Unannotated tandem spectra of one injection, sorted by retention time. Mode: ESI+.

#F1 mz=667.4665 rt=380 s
{181.052, 10}
{211.064, 35}
{229.076, 58}
{230.079, 16}
{247.086, 28}
{335.188, 45}
{336.193, 20}
{353.201, 100}
{354.205, 22}
{371.213, 43}
{372.208, 16}
{383.175, 27}
{384.176, 17}
{507.301, 29}

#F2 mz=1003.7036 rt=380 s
{211.067, 48}
{229.073, 94}
{247.084, 37}
{335.191, 74}
{353.200, 64}
{357.177, 31}
{359.188, 27}
{359.215, 29}
{371.208, 59}
{377.202, 48}
{383.172, 30}
{667.444, 100}
{689.429, 44}
{690.443, 34}

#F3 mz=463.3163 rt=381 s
{134.095, 46}
{179.002, 45}
{188.054, 38}
{219.095, 100}
{220.099, 40}
{229.075, 46}
{242.972, 49}
{243.976, 27}
{244.970, 80}
{335.186, 35}
{337.168, 30}
{361.240, 29}
{445.288, 33}
{461.244, 28}

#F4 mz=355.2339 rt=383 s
{142.884, 33}
{155.102, 50}
{163.115, 30}
{178.043, 33}
{185.045, 31}
{197.048, 62}
{211.064, 78}
{223.069, 31}
{229.077, 100}
{242.099, 33}
{247.085, 58}
{335.188, 74}
{353.201, 82}
{353.261, 47}

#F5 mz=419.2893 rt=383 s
{203.178, 29}
{207.099, 74}
{219.095, 35}
{287.168, 34}
{293.134, 41}
{319.223, 100}
{320.220, 50}
{339.241, 31}
{385.237, 64}
{386.226, 52}
{400.189, 30}
{403.358, 42}
{405.260, 29}
{417.212, 37}

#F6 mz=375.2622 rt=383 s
{181.053, 34}
{186.032, 61}
{205.088, 34}
{217.030, 34}
{245.049, 32}
{247.089, 59}
{253.054, 40}
{255.176, 40}
{317.201, 39}
{335.187, 49}
{355.197, 35}
{357.240, 34}
{371.210, 51}
{373.236, 100}

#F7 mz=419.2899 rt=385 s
{185.092, 22}
{207.095, 35}
{209.115, 21}
{233.114, 22}
{251.269, 26}
{261.145, 22}
{293.134, 28}
{297.076, 28}
{319.221, 57}
{335.189, 28}
{336.182, 25}
{367.222, 26}
{385.234, 100}
{417.253, 36}

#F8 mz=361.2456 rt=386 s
{151.037, 12}
{175.107, 11}
{191.071, 16}
{193.083, 100}
{194.086, 21}
{200.073, 12}
{217.079, 18}
{229.081, 62}
{230.080, 14}
{233.113, 12}
{235.087, 23}
{319.233, 11}
{341.204, 32}
{359.219, 23}

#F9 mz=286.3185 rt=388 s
{105.069, 51}
{109.099, 52}
{129.068, 62}
{141.070, 68}
{174.134, 52}
{184.083, 59}
{197.192, 54}
{213.110, 60}
{243.233, 63}
{253.180, 54}
{267.207, 100}
{271.924, 59}
{275.208, 62}
{284.338, 90}

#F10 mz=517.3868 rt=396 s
{135.001, 91}
{150.003, 89}
{162.972, 88}
{189.160, 96}
{215.064, 91}
{216.051, 95}
{269.197, 100}
{270.318, 86}
{355.204, 89}
{390.207, 95}
{405.263, 88}
{415.198, 95}
{418.232, 86}
{481.319, 91}

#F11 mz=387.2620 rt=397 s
{146.154, 12}
{157.100, 13}
{161.000, 12}
{194.116, 14}
{233.157, 11}
{257.116, 15}
{307.159, 11}
{309.178, 14}
{325.182, 14}
{333.102, 11}
{384.215, 15}
{385.175, 34}
{385.234, 100}
{385.289, 25}

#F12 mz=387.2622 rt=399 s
{145.102, 37}
{172.116, 36}
{243.078, 37}
{257.113, 37}
{261.155, 36}
{289.123, 34}
{305.091, 39}
{319.185, 35}
{346.053, 35}
{356.008, 35}
{384.291, 38}
{385.177, 69}
{385.235, 100}
{385.292, 45}

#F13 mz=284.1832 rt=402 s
{95.087, 73}
{100.075, 93}
{111.116, 80}
{149.103, 78}
{151.115, 100}
{156.029, 76}
{169.098, 78}
{175.110, 78}
{190.092, 76}
{205.037, 76}
{209.195, 75}
{212.991, 73}
{217.121, 92}
{225.172, 73}

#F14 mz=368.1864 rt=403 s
{162.993, 12}
{163.069, 15}
{164.084, 14}
{203.106, 29}
{243.134, 51}
{244.143, 15}
{270.315, 23}
{273.136, 22}
{284.175, 72}
{323.164, 15}
{325.178, 100}
{325.216, 15}
{326.178, 11}
{353.205, 45}

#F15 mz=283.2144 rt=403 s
{129.059, 47}
{136.122, 56}
{137.132, 50}
{145.066, 51}
{147.120, 54}
{151.125, 62}
{207.140, 56}
{220.184, 46}
{225.118, 50}
{237.943, 52}
{243.227, 61}
{245.228, 71}
{263.237, 100}
{281.189, 86}

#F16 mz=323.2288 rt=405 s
{148.084, 16}
{149.095, 31}
{177.130, 24}
{180.115, 22}
{195.095, 16}
{199.133, 19}
{208.143, 16}
{209.112, 26}
{235.134, 22}
{237.151, 28}
{249.146, 100}
{250.147, 15}
{305.247, 34}
{321.239, 17}

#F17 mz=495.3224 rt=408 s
{239.182, 87}
{245.061, 83}
{307.156, 83}
{328.174, 91}
{330.315, 89}
{347.224, 100}
{364.148, 81}
{384.267, 89}
{391.265, 91}
{394.259, 83}
{448.847, 91}
{453.298, 94}
{473.285, 81}
{493.312, 94}

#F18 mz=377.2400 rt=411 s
{125.075, 84}
{141.025, 76}
{153.093, 74}
{209.124, 73}
{218.145, 77}
{227.126, 73}
{242.136, 74}
{243.104, 76}
{248.159, 76}
{263.133, 77}
{299.201, 100}
{300.314, 77}
{312.167, 74}
{375.248, 74}

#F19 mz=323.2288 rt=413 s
{135.114, 10}
{147.115, 9}
{149.093, 15}
{151.069, 10}
{207.176, 14}
{221.116, 100}
{222.120, 13}
{249.148, 10}
{277.179, 25}
{294.279, 20}
{305.248, 14}
{306.212, 15}
{321.180, 24}
{321.238, 26}

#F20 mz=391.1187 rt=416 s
{91.055, 58}
{146.072, 42}
{178.127, 42}
{211.105, 44}
{251.101, 42}
{262.079, 45}
{267.089, 43}
{282.208, 48}
{322.200, 53}
{345.207, 46}
{358.332, 47}
{388.262, 58}
{389.225, 59}
{389.267, 100}

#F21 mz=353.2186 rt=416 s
{137.055, 71}
{191.141, 66}
{208.114, 56}
{223.099, 63}
{229.074, 56}
{235.131, 100}
{273.153, 65}
{277.174, 84}
{278.184, 56}
{315.223, 68}
{333.190, 61}
{338.309, 58}
{340.766, 63}
{351.151, 56}

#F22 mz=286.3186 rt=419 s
{83.934, 13}
{112.119, 15}
{131.097, 14}
{158.122, 14}
{159.083, 14}
{188.090, 13}
{224.149, 13}
{236.066, 18}
{237.226, 18}
{243.061, 20}
{244.141, 20}
{283.738, 15}
{284.294, 31}
{284.329, 100}

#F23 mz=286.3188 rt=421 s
{46.016, 14}
{166.166, 12}
{170.215, 14}
{183.978, 14}
{191.004, 12}
{199.052, 11}
{219.181, 18}
{238.899, 11}
{256.133, 13}
{256.165, 11}
{268.297, 25}
{276.163, 12}
{284.261, 13}
{284.330, 100}

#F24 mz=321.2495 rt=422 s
{126.168, 31}
{149.132, 33}
{153.056, 30}
{160.901, 29}
{193.083, 88}
{194.085, 52}
{203.098, 31}
{221.113, 100}
{249.144, 38}
{277.180, 32}
{305.208, 30}
{305.242, 73}
{306.248, 33}
{319.223, 49}

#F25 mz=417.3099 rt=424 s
{119.073, 32}
{122.097, 30}
{143.110, 30}
{217.088, 41}
{278.141, 30}
{302.223, 30}
{303.092, 29}
{319.160, 35}
{328.199, 38}
{357.665, 30}
{380.279, 32}
{385.196, 38}
{392.838, 39}
{415.247, 100}

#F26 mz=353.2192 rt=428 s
{151.120, 65}
{163.143, 69}
{169.114, 62}
{207.099, 62}
{267.219, 65}
{277.136, 74}
{277.222, 59}
{287.184, 59}
{296.145, 65}
{313.191, 69}
{321.171, 58}
{321.375, 71}
{350.285, 59}
{351.291, 100}

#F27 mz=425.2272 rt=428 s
{137.101, 60}
{193.131, 56}
{200.114, 67}
{221.135, 100}
{256.070, 66}
{288.922, 66}
{327.197, 91}
{336.788, 71}
{351.289, 65}
{357.201, 69}
{359.225, 59}
{365.189, 96}
{422.194, 59}
{423.229, 73}

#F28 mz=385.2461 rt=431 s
{177.089, 34}
{181.087, 26}
{218.128, 24}
{244.143, 26}
{257.151, 97}
{258.157, 37}
{273.181, 30}
{298.191, 94}
{299.188, 30}
{303.180, 30}
{315.194, 63}
{329.250, 26}
{339.194, 100}
{340.194, 30}

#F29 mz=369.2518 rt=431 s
{97.023, 61}
{141.960, 91}
{167.065, 69}
{184.980, 70}
{197.159, 85}
{204.120, 81}
{205.080, 85}
{223.839, 59}
{285.158, 59}
{302.912, 84}
{329.181, 62}
{331.115, 62}
{362.226, 86}
{367.220, 100}

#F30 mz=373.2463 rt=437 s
{119.084, 14}
{167.065, 13}
{203.105, 47}
{207.097, 14}
{244.143, 100}
{245.144, 29}
{246.158, 21}
{247.129, 44}
{261.147, 19}
{285.146, 33}
{287.161, 17}
{355.226, 18}
{371.162, 13}
{371.218, 20}

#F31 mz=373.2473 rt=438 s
{135.078, 7}
{164.081, 9}
{167.068, 7}
{203.103, 36}
{204.108, 12}
{207.100, 7}
{243.135, 6}
{244.144, 100}
{245.145, 7}
{273.147, 8}
{285.146, 51}
{286.150, 14}
{287.158, 8}
{355.226, 8}

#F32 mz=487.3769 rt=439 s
{99.041, 64}
{125.101, 95}
{131.083, 63}
{156.113, 79}
{189.100, 62}
{211.098, 70}
{229.199, 63}
{316.159, 63}
{339.165, 72}
{347.182, 63}
{375.860, 66}
{469.297, 80}
{470.311, 83}
{485.342, 100}

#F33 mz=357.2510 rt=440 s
{128.140, 13}
{177.048, 15}
{217.129, 13}
{234.161, 14}
{288.920, 19}
{289.114, 14}
{298.172, 16}
{302.192, 16}
{307.218, 14}
{346.208, 21}
{355.117, 16}
{355.151, 25}
{355.224, 100}
{355.279, 40}

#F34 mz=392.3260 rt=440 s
{149.028, 26}
{192.132, 38}
{220.168, 33}
{221.174, 100}
{222.178, 28}
{236.163, 31}
{238.176, 31}
{250.176, 53}
{276.190, 25}
{277.218, 32}
{291.225, 28}
{350.271, 32}
{374.297, 88}
{375.290, 43}

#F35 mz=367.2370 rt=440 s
{107.083, 55}
{111.988, 39}
{154.128, 48}
{177.128, 45}
{185.896, 36}
{240.096, 37}
{259.872, 43}
{263.160, 46}
{298.158, 43}
{327.190, 43}
{327.229, 41}
{365.141, 43}
{365.212, 42}
{365.264, 100}

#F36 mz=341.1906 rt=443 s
{119.014, 62}
{132.993, 52}
{145.099, 57}
{171.028, 49}
{177.172, 55}
{185.099, 54}
{226.053, 54}
{229.737, 52}
{233.085, 51}
{257.216, 54}
{259.096, 52}
{267.140, 100}
{285.119, 72}
{310.722, 58}

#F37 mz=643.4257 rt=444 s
{341.179, 100}
{342.182, 26}
{343.183, 2}
{347.192, 2}
{359.190, 10}
{360.193, 4}
{641.385, 3}

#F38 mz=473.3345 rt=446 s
{51.943, 13}
{109.102, 11}
{133.104, 10}
{147.085, 17}
{147.122, 10}
{204.179, 18}
{260.202, 10}
{281.191, 11}
{285.223, 13}
{322.196, 11}
{341.180, 100}
{382.197, 13}
{471.270, 10}
{471.311, 10}

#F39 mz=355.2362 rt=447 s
{123.117, 6}
{142.158, 7}
{168.027, 5}
{168.981, 5}
{196.089, 5}
{198.193, 5}
{266.149, 5}
{288.924, 8}
{309.264, 5}
{313.214, 5}
{336.302, 6}
{353.076, 5}
{353.210, 100}
{353.308, 6}

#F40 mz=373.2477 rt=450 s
{164.081, 26}
{193.083, 19}
{205.082, 13}
{207.992, 10}
{215.139, 23}
{233.112, 11}
{233.154, 9}
{244.144, 22}
{245.114, 100}
{246.119, 18}
{285.141, 10}
{355.225, 16}
{371.164, 20}
{371.256, 20}

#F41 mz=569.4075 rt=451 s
{140.076, 9}
{142.988, 7}
{184.988, 6}
{224.073, 6}
{227.124, 8}
{341.179, 100}
{342.180, 27}
{343.188, 9}
{348.198, 6}
{359.194, 13}
{363.191, 8}
{365.139, 11}
{530.428, 7}
{567.302, 9}

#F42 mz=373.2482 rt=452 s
{164.082, 10}
{193.082, 10}
{205.083, 100}
{206.087, 7}
{215.138, 7}
{216.142, 8}
{245.115, 8}
{259.125, 7}
{273.183, 11}
{302.152, 7}
{341.205, 6}
{355.224, 12}
{371.162, 6}
{371.256, 10}

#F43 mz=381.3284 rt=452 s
{123.078, 32}
{189.161, 37}
{207.104, 35}
{229.159, 39}
{229.210, 32}
{267.164, 100}
{269.188, 80}
{271.207, 84}
{273.177, 35}
{281.231, 47}
{285.174, 39}
{303.185, 36}
{305.281, 33}
{363.307, 40}

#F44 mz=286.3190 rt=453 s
{111.126, 37}
{123.084, 33}
{146.117, 29}
{230.212, 29}
{233.096, 30}
{244.099, 29}
{257.194, 57}
{266.282, 28}
{267.164, 100}
{267.212, 28}
{268.302, 30}
{275.197, 34}
{284.293, 40}
{284.323, 48}

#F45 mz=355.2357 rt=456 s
{203.125, 40}
{204.114, 41}
{207.213, 44}
{248.148, 36}
{267.155, 40}
{279.206, 37}
{285.178, 69}
{286.966, 47}
{303.125, 35}
{303.190, 54}
{332.215, 69}
{335.688, 37}
{353.211, 100}
{353.307, 36}

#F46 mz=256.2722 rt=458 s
{102.089, 51}
{103.006, 63}
{111.079, 69}
{130.129, 64}
{135.069, 51}
{145.067, 56}
{151.146, 63}
{174.145, 100}
{190.995, 63}
{200.198, 62}
{208.883, 72}
{236.155, 65}
{236.192, 58}
{250.262, 62}

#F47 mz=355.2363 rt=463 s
{189.163, 47}
{191.111, 52}
{196.187, 48}
{220.932, 76}
{284.136, 52}
{285.176, 48}
{285.227, 55}
{288.920, 63}
{289.183, 62}
{293.684, 48}
{321.315, 68}
{331.304, 91}
{339.262, 49}
{353.210, 100}

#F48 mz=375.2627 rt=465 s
{135.075, 9}
{205.120, 10}
{209.115, 10}
{219.099, 11}
{245.111, 16}
{246.158, 100}
{247.162, 19}
{249.145, 13}
{263.159, 10}
{287.161, 91}
{288.166, 12}
{357.243, 30}
{358.241, 11}
{373.278, 10}

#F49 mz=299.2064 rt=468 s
{109.104, 49}
{135.118, 48}
{136.123, 20}
{143.111, 36}
{171.119, 21}
{185.155, 23}
{214.194, 20}
{219.214, 56}
{220.211, 38}
{221.069, 20}
{237.219, 22}
{238.223, 100}
{255.228, 20}
{287.287, 23}

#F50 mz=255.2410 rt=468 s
{97.064, 15}
{121.101, 32}
{135.118, 50}
{139.111, 22}
{149.132, 36}
{153.129, 20}
{163.147, 24}
{171.136, 15}
{177.164, 20}
{181.159, 19}
{219.209, 100}
{220.212, 24}
{237.220, 80}
{238.220, 16}

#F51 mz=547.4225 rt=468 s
{234.108, 8}
{247.249, 8}
{271.155, 8}
{293.178, 96}
{294.181, 17}
{295.183, 11}
{296.188, 9}
{311.191, 100}
{312.194, 23}
{323.721, 8}
{329.198, 51}
{357.220, 8}
{363.259, 8}
{545.370, 20}

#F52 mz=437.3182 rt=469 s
{63.906, 53}
{293.189, 61}
{299.196, 84}
{301.213, 72}
{308.144, 100}
{309.156, 52}
{311.189, 76}
{317.724, 60}
{327.149, 64}
{379.271, 64}
{380.258, 71}
{396.203, 61}
{419.292, 90}
{435.316, 66}

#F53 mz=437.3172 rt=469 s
{167.067, 77}
{168.041, 67}
{195.129, 74}
{197.060, 71}
{205.127, 69}
{215.188, 72}
{221.217, 65}
{263.238, 71}
{265.114, 68}
{308.144, 94}
{311.188, 94}
{371.259, 76}
{385.312, 64}
{419.288, 100}

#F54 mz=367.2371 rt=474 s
{179.069, 100}
{180.071, 13}
{206.104, 11}
{264.176, 10}
{299.193, 19}
{300.196, 14}
{324.245, 11}
{325.218, 17}
{327.227, 29}
{330.237, 16}
{345.244, 16}
{349.203, 14}
{365.191, 12}
{365.266, 63}

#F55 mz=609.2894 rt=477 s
{221.115, 38}
{462.228, 39}
{485.230, 52}
{493.209, 50}
{502.238, 45}
{517.215, 44}
{531.240, 100}
{532.240, 58}
{550.253, 79}
{559.234, 69}
{577.237, 42}
{591.258, 67}
{591.429, 41}
{592.252, 49}

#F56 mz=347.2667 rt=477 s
{121.101, 17}
{152.084, 10}
{155.105, 9}
{164.112, 9}
{177.125, 9}
{206.110, 9}
{212.104, 10}
{214.110, 10}
{221.113, 100}
{225.076, 11}
{263.239, 18}
{281.172, 14}
{345.002, 9}
{345.238, 41}

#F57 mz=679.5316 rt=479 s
{109.024, 3}
{140.916, 3}
{221.114, 53}
{222.119, 9}
{277.180, 3}
{333.241, 5}
{334.241, 4}
{351.251, 100}
{352.254, 19}
{353.257, 3}
{355.227, 4}
{466.530, 3}
{517.371, 3}
{618.059, 3}

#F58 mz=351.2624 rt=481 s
{149.092, 5}
{177.125, 13}
{178.122, 3}
{180.111, 6}
{207.098, 3}
{209.113, 4}
{221.115, 100}
{222.117, 10}
{249.145, 8}
{333.238, 8}
{333.281, 4}
{334.245, 3}
{349.211, 66}
{349.253, 4}

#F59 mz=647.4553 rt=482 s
{88.031, 8}
{284.727, 7}
{333.240, 54}
{334.241, 40}
{335.244, 10}
{342.181, 7}
{343.193, 100}
{344.197, 36}
{345.199, 10}
{349.218, 7}
{361.206, 18}
{362.209, 8}
{397.243, 7}
{647.447, 13}

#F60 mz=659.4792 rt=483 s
{136.018, 6}
{203.160, 5}
{221.123, 6}
{223.994, 6}
{328.236, 6}
{333.239, 100}
{334.245, 17}
{345.239, 6}
{349.217, 9}
{350.217, 9}
{351.207, 6}
{351.250, 22}
{352.120, 6}
{358.233, 6}

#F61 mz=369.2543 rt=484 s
{133.084, 7}
{299.087, 8}
{300.199, 8}
{327.230, 100}
{328.231, 16}
{329.198, 11}
{334.269, 8}
{345.245, 28}
{345.291, 8}
{345.953, 7}
{346.242, 8}
{367.169, 7}
{367.225, 10}
{367.263, 18}

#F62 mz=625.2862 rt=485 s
{373.234, 31}
{451.214, 32}
{452.216, 46}
{492.220, 49}
{493.257, 100}
{494.272, 27}
{504.244, 33}
{526.240, 33}
{537.248, 29}
{538.262, 61}
{539.263, 27}
{548.238, 45}
{565.252, 45}
{566.244, 43}

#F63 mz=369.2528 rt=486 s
{137.094, 9}
{202.110, 9}
{284.784, 9}
{317.247, 11}
{327.229, 100}
{328.233, 46}
{329.238, 9}
{341.019, 11}
{345.237, 32}
{346.240, 11}
{366.339, 15}
{367.175, 11}
{367.222, 18}
{367.275, 11}

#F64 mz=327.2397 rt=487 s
{85.975, 7}
{97.109, 7}
{103.073, 6}
{189.174, 7}
{227.738, 8}
{265.054, 6}
{279.232, 7}
{281.178, 7}
{299.188, 10}
{311.260, 7}
{325.100, 9}
{325.143, 7}
{325.212, 100}
{325.271, 66}

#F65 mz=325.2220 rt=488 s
{225.231, 56}
{259.196, 56}
{273.915, 55}
{277.213, 80}
{280.214, 100}
{280.718, 56}
{281.178, 88}
{285.268, 55}
{289.217, 57}
{289.718, 61}
{299.187, 65}
{311.228, 60}
{317.204, 78}
{323.303, 55}

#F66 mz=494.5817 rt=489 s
{175.109, 67}
{179.063, 65}
{284.938, 65}
{288.919, 94}
{307.218, 71}
{333.272, 65}
{337.200, 86}
{363.256, 76}
{364.041, 67}
{381.199, 70}
{382.182, 67}
{447.292, 71}
{472.218, 76}
{492.374, 100}

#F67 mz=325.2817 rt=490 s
{95.117, 49}
{150.135, 54}
{155.103, 100}
{190.100, 54}
{200.094, 61}
{225.115, 48}
{241.065, 60}
{243.242, 48}
{249.190, 51}
{271.211, 59}
{279.107, 55}
{281.182, 51}
{286.301, 64}
{289.225, 51}

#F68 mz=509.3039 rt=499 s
{133.084, 65}
{138.063, 74}
{157.021, 74}
{171.041, 68}
{189.054, 71}
{219.103, 69}
{220.930, 81}
{228.110, 69}
{244.034, 72}
{311.270, 69}
{331.078, 65}
{441.286, 63}
{474.303, 100}
{507.294, 69}

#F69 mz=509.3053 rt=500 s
{234.155, 67}
{251.129, 74}
{260.107, 74}
{336.283, 81}
{340.687, 69}
{397.163, 100}
{412.324, 68}
{422.160, 72}
{435.823, 78}
{443.177, 67}
{459.913, 72}
{474.312, 71}
{487.028, 68}
{494.779, 83}

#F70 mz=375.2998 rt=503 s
{137.101, 37}
{165.156, 36}
{175.114, 40}
{185.136, 38}
{207.021, 39}
{217.090, 40}
{219.132, 35}
{219.203, 35}
{277.175, 38}
{341.124, 38}
{341.197, 50}
{342.223, 46}
{346.248, 45}
{373.267, 100}

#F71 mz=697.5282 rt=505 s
{128.918, 9}
{131.050, 9}
{139.074, 8}
{161.095, 8}
{192.141, 8}
{210.999, 11}
{226.955, 8}
{235.129, 41}
{236.126, 11}
{355.225, 100}
{356.225, 22}
{365.265, 90}
{366.268, 24}
{637.439, 8}

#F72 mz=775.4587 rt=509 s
{141.057, 2}
{240.182, 2}
{243.076, 2}
{243.180, 3}
{257.185, 2}
{300.139, 3}
{399.211, 100}
{400.213, 29}
{401.208, 13}
{402.204, 3}
{430.892, 2}
{571.235, 2}
{588.668, 3}
{775.447, 3}

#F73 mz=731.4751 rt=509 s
{255.063, 6}
{270.190, 6}
{301.051, 6}
{346.215, 4}
{367.222, 5}
{375.077, 5}
{386.180, 5}
{396.315, 5}
{399.209, 100}
{399.292, 5}
{400.212, 38}
{401.204, 11}
{402.204, 9}
{518.235, 5}

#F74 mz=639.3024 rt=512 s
{205.167, 57}
{260.095, 42}
{311.089, 41}
{313.183, 40}
{446.530, 40}
{479.232, 45}
{493.262, 47}
{537.255, 99}
{551.268, 53}
{552.272, 100}
{564.242, 41}
{570.266, 42}
{622.276, 57}
{637.305, 44}

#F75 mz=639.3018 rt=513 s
{305.167, 49}
{393.086, 69}
{421.130, 59}
{465.227, 51}
{474.814, 50}
{493.266, 53}
{547.230, 52}
{551.259, 77}
{552.270, 76}
{553.274, 69}
{554.271, 53}
{566.286, 49}
{579.251, 100}
{637.290, 61}

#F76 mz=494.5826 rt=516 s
{144.075, 48}
{163.115, 51}
{188.103, 50}
{199.116, 45}
{226.950, 58}
{232.128, 48}
{288.921, 100}
{293.275, 46}
{368.237, 53}
{381.191, 56}
{427.241, 43}
{485.348, 43}
{487.749, 47}
{488.413, 43}

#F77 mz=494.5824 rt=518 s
{121.028, 100}
{173.043, 72}
{210.079, 84}
{218.238, 73}
{231.946, 70}
{235.130, 67}
{238.013, 80}
{270.314, 78}
{280.245, 78}
{328.223, 75}
{368.168, 69}
{373.210, 73}
{485.352, 73}
{492.383, 73}

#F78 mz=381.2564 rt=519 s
{151.102, 40}
{153.097, 39}
{156.096, 36}
{177.172, 34}
{193.991, 34}
{223.011, 39}
{251.179, 49}
{271.814, 35}
{295.194, 100}
{301.210, 41}
{313.208, 61}
{361.310, 70}
{363.320, 53}
{379.314, 36}

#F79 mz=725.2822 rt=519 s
{115.981, 52}
{123.077, 55}
{150.096, 56}
{211.066, 68}
{219.180, 72}
{295.097, 60}
{301.209, 76}
{313.200, 48}
{313.278, 56}
{331.114, 48}
{375.173, 55}
{381.239, 100}
{387.252, 54}
{580.135, 57}

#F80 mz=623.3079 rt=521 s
{476.226, 79}
{485.045, 56}
{503.238, 97}
{504.244, 69}
{515.245, 67}
{549.253, 58}
{550.271, 100}
{551.273, 59}
{559.238, 56}
{577.196, 60}
{591.266, 96}
{606.273, 93}
{620.563, 62}
{621.385, 76}

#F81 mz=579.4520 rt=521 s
{129.051, 2}
{173.130, 2}
{301.211, 100}
{302.216, 32}
{319.221, 3}
{322.113, 2}
{325.205, 3}
{329.266, 3}
{333.243, 2}
{334.089, 5}
{433.296, 2}
{505.343, 2}
{576.338, 5}
{577.376, 6}

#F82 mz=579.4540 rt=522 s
{301.212, 100}
{302.213, 16}
{334.090, 3}
{335.096, 3}
{510.325, 3}
{515.309, 2}
{541.316, 4}
{576.354, 5}
{577.355, 6}

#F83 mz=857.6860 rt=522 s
{144.070, 4}
{301.211, 100}
{302.213, 22}
{345.208, 9}
{355.260, 5}
{506.310, 4}
{542.184, 4}
{577.358, 6}
{579.427, 5}
{580.471, 4}
{599.333, 4}
{719.234, 4}
{853.467, 4}
{855.479, 5}

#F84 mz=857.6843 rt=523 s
{217.073, 4}
{243.078, 4}
{277.209, 4}
{283.968, 5}
{299.188, 4}
{300.003, 4}
{301.211, 100}
{302.216, 20}
{317.210, 4}
{356.183, 4}
{489.183, 4}
{521.157, 4}
{728.900, 4}
{854.517, 4}

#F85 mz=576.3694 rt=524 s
{248.054, 6}
{279.061, 5}
{301.211, 100}
{302.213, 16}
{317.188, 12}
{318.182, 9}
{334.091, 15}
{336.103, 4}
{337.258, 4}
{338.198, 4}
{422.860, 5}
{536.372, 4}
{573.427, 4}
{574.348, 4}

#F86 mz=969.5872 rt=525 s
{301.232, 51}
{355.174, 42}
{428.113, 46}
{455.010, 49}
{511.272, 52}
{579.714, 48}
{615.315, 100}
{616.317, 50}
{699.406, 44}
{709.426, 52}
{838.860, 43}
{844.506, 44}
{965.603, 60}
{967.535, 53}

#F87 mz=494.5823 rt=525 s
{129.912, 82}
{183.090, 73}
{226.946, 77}
{227.099, 69}
{239.233, 90}
{242.285, 100}
{302.140, 73}
{321.235, 71}
{343.131, 74}
{368.295, 74}
{381.934, 73}
{412.178, 69}
{449.335, 69}
{488.435, 75}

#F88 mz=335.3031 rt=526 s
{239.237, 69}
{240.239, 37}
{257.246, 100}
{258.252, 28}
{276.221, 54}
{285.729, 40}
{294.229, 76}
{294.733, 49}
{295.193, 99}
{303.235, 63}
{312.242, 34}
{313.206, 97}
{331.216, 49}
{333.241, 86}

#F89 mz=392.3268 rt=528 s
{151.148, 30}
{158.991, 34}
{166.915, 30}
{172.060, 34}
{184.983, 29}
{254.152, 31}
{261.118, 34}
{265.283, 30}
{313.167, 100}
{331.177, 56}
{349.193, 32}
{351.285, 67}
{370.256, 31}
{372.210, 37}

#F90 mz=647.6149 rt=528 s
{176.127, 7}
{218.121, 7}
{301.209, 8}
{329.177, 11}
{335.291, 100}
{336.296, 17}
{361.197, 8}
{602.415, 8}
{607.417, 17}
{608.423, 9}
{625.433, 10}
{626.446, 9}
{629.408, 7}
{645.434, 9}

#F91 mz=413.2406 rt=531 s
{72.043, 27}
{173.116, 26}
{206.867, 34}
{258.828, 27}
{265.157, 33}
{298.089, 28}
{301.212, 100}
{302.218, 55}
{303.244, 26}
{335.286, 50}
{352.172, 26}
{367.233, 36}
{375.270, 36}
{411.280, 33}

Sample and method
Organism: Cyanobacteria
MS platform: maXis
Preparation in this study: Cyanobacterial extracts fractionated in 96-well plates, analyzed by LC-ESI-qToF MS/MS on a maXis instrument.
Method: LC-ESI-qToF MS/MS, maXis
Study: Cyanobacteria
